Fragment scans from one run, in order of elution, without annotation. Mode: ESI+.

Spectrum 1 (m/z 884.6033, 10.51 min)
VS (over 70%): 884.6083. W (up to 10%): 165.0544; 184.0762; 239.1335; 264.2782; 266.2685; 305.9895; 405.2618; 425.2156; 441.2164; 535.2605; 538.5151; 556.5231; 558.5373.

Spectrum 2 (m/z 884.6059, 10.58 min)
VS (over 70%): 884.6059. W (up to 10%): 130.1443; 141.0914; 184.0730; 191.1809; 538.5374; 558.5337; 806.5817.

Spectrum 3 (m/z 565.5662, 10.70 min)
VS (over 70%): 282.2795. S (30 to 70%): 184.0721; 310.3093. M (10 to 30%): 104.1065; 281.2956; 309.3237; 311.3126; 327.3393. W (up to 10%): 105.1060; 283.2812; 299.3026; 312.3094; 503.4332; 565.5627.

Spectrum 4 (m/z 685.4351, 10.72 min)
VS (over 70%): 685.4410. S (30 to 70%): 184.0709. M (10 to 30%): 151.1513; 353.1522. W (up to 10%): 101.0591; 159.1324; 169.0482; 197.0748; 298.1344; 347.1643; 552.3388; 585.4683; 607.3904; 683.4081.

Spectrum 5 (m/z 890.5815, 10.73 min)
VS (over 70%): 886.6152. S (30 to 70%): 264.2683; 887.6282. M (10 to 30%): 104.1071; 184.0745; 381.0317; 502.4955; 520.5074. W (up to 10%): 132.1045; 297.0103; 339.0307; 399.0411; 546.5182; 885.6234.

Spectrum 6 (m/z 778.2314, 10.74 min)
VS (over 70%): 184.0745. S (30 to 70%): 361.2735; 371.1076. M (10 to 30%): 223.0676; 299.0585; 355.0687; 356.0702; 362.2742; 372.1015; 373.0888; 389.3079; 430.0834; 635.5356; 776.5703.

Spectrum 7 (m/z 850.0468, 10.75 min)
VS (over 70%): 184.0735. M (10 to 30%): 185.0750; 808.0017. W (up to 10%): 184.1066; 186.0859; 457.2042; 499.2877; 675.9882; 808.9940; 809.0215; 810.0032; 846.6216; 847.6416; 850.0537.

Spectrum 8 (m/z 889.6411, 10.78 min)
VS (over 70%): 885.6138; 886.6091. M (10 to 30%): 184.0746; 262.2532; 264.2718; 520.5058; 546.5228; 884.6109; 887.6185. W (up to 10%): 185.0714; 342.0330; 522.5196; 547.5267; 844.6125.

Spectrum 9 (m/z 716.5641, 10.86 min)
VS (over 70%): 184.0720. S (30 to 70%): 264.2678; 518.4937. M (10 to 30%): 252.2670; 265.2707; 282.2794; 519.4963; 536.5120; 577.5151. W (up to 10%): 247.2444; 337.2761; 506.4866; 537.5062; 578.5226.

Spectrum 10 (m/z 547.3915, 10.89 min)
VS (over 70%): 354.3192. S (30 to 70%): 547.3897. M (10 to 30%): 120.0795; 123.0811; 177.0917; 191.1019; 237.0652; 237.1377; 311.2817; 361.2193. W (up to 10%): 223.0992; 320.3366; 363.1907; 545.4030.

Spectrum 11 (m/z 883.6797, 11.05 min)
VS (over 70%): 453.3327. M (10 to 30%): 187.0361; 454.3363. W (up to 10%): 188.0389; 451.2605; 453.2734; 455.2154; 455.3332; 883.6798.

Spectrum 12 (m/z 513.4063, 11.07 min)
VS (over 70%): 354.3200. S (30 to 70%): 355.3195. M (10 to 30%): 123.0420; 139.0743; 153.1009; 196.0647; 295.1564; 296.3305; 351.3760; 357.3323; 364.3935; 408.3647; 410.4041; 496.3765.

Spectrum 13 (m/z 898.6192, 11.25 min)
VS (over 70%): 898.6218. W (up to 10%): 123.0729; 182.0899; 184.0710; 216.1254; 227.1047; 235.0939; 305.1505; 327.1315; 329.1581; 335.1466; 388.3414; 565.4208; 895.4684.

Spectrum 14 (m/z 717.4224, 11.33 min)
VS (over 70%): 497.2777. S (30 to 70%): 184.0729; 498.2819. M (10 to 30%): 284.2975; 441.2208; 538.5186; 577.5186; 717.4220. W (up to 10%): 272.2709; 325.1697; 363.1832; 396.2031; 499.2878; 539.5302.

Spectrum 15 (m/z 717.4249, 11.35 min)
VS (over 70%): 497.2782. S (30 to 70%): 184.0719; 498.2787; 717.4248. M (10 to 30%): 577.5201. W (up to 10%): 123.0394; 193.1606; 197.0801; 272.2579; 421.2253; 441.2179; 499.2752; 538.5146; 539.5276.

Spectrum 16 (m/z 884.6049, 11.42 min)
VS (over 70%): 884.6052. W (up to 10%): 124.0891; 137.0564; 165.0919; 172.9989; 199.0893; 237.1127; 305.9762; 324.9537; 329.1359; 451.2978; 457.2369; 462.3219; 523.2689.

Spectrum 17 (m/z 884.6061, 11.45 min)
VS (over 70%): 884.6053. W (up to 10%): 137.0597; 147.9818; 184.0722; 192.0744; 261.0663; 367.1093; 375.2045; 423.1649; 476.2588; 484.2624; 517.3365; 556.5345; 820.5452.

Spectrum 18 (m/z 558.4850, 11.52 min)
VS (over 70%): 558.4826. M (10 to 30%): 181.0811. W (up to 10%): 165.0765; 166.0977; 176.0799; 184.0032; 193.0770; 235.1329; 237.1161; 253.0983; 295.1182; 311.2892; 331.1991; 543.4233.

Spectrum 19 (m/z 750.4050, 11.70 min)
VS (over 70%): 709.3788. S (30 to 70%): 710.3810; 711.3790. M (10 to 30%): 712.3858. W (up to 10%): 164.0067; 184.0715; 361.2748; 389.3047; 611.5383; 612.5386; 693.3594; 704.4640; 705.4762; 713.3817.

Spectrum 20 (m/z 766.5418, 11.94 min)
VS (over 70%): 184.0727. M (10 to 30%): 625.5182. W (up to 10%): 161.1343; 185.0789; 186.0739; 204.1854; 237.1058; 239.1333; 339.2912; 369.2245; 603.5346; 626.5318; 627.5423; 707.4888.

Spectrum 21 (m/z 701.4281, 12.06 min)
VS (over 70%): 645.3687. S (30 to 70%): 184.0726; 646.3718. M (10 to 30%): 337.2711. W (up to 10%): 121.0624; 123.0425; 237.1054; 279.2775; 338.2779; 339.2898; 385.1797; 647.3733; 648.3880; 699.5624.

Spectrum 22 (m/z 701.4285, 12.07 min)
VS (over 70%): 645.3669. S (30 to 70%): 184.0715; 646.3683. W (up to 10%): 179.1012; 237.1086; 255.1176; 338.2725; 341.1573; 385.1842; 439.2023; 457.2109; 497.2688; 569.3216; 647.3818.

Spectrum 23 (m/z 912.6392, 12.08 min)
VS (over 70%): 912.6399. W (up to 10%): 115.0760; 167.0566; 223.0611; 233.0728; 296.1298; 321.1202; 355.0697; 358.0694; 441.2242; 453.3226; 511.2190; 638.0916; 850.5587.

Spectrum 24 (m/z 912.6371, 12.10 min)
VS (over 70%): 912.6420. W (up to 10%): 167.0691; 197.0840; 237.1059; 265.2775; 287.2012; 403.1561; 499.2486; 541.3226; 574.5583; 675.4150; 794.4468; 898.6713; 910.5375.

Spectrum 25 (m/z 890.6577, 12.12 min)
VS (over 70%): 264.2684; 548.5385. S (30 to 70%): 549.5416. M (10 to 30%): 265.2679; 530.5287; 872.6243; 873.6541; 874.6393; 886.6239; 887.6157. W (up to 10%): 266.2522; 518.5100; 532.5425; 832.5851.

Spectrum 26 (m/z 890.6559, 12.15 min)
VS (over 70%): 264.2678; 548.5401. S (30 to 70%): 549.5430. M (10 to 30%): 265.2676; 283.2894; 530.5258; 531.5289; 550.5494; 710.6150; 872.6442; 873.6505; 886.6151; 887.6199. W (up to 10%): 756.5545.

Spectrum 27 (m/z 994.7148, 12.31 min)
VS (over 70%): 994.7231. M (10 to 30%): 991.7037. W (up to 10%): 123.0420; 239.1221; 333.1590; 369.1887; 574.4907; 591.0042; 653.3416; 657.2530; 783.5526; 990.6724; 990.6992; 991.5068.

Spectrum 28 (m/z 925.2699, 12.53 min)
VS (over 70%): 355.0718; 922.0120. S (30 to 70%): 299.0582; 356.0736; 371.1013; 372.1045; 429.0869. M (10 to 30%): 359.0272; 373.0913; 430.0950; 432.0881; 445.1186; 447.1225; 923.0199.

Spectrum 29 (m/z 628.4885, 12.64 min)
VS (over 70%): 560.4985. M (10 to 30%): 251.1237; 561.4987. W (up to 10%): 99.0436; 107.0477; 123.0433; 187.1446; 195.0998; 249.1568; 253.0778; 313.1672; 331.1464; 355.0699; 383.2340.

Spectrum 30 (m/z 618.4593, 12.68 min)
VS (over 70%): 560.5013. S (30 to 70%): 561.5051. M (10 to 30%): 123.0417; 211.0951. W (up to 10%): 130.1588; 141.0883; 147.1197; 169.0448; 329.1702; 333.1995; 389.3439; 443.2399; 515.4647; 557.3577.

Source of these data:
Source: Homo sapiens
Instrument: maXis
Study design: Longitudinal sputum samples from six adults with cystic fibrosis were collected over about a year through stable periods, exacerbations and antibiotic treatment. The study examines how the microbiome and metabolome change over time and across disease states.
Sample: material: sputum; extract: ethyl acetate and methanol; method: Bruker maXis Impact II, C18 reversed-phase LC-MS/MS; clinical group: cystic fibrosis
Project: Longitudinal CF Sputum Samples
MassIVE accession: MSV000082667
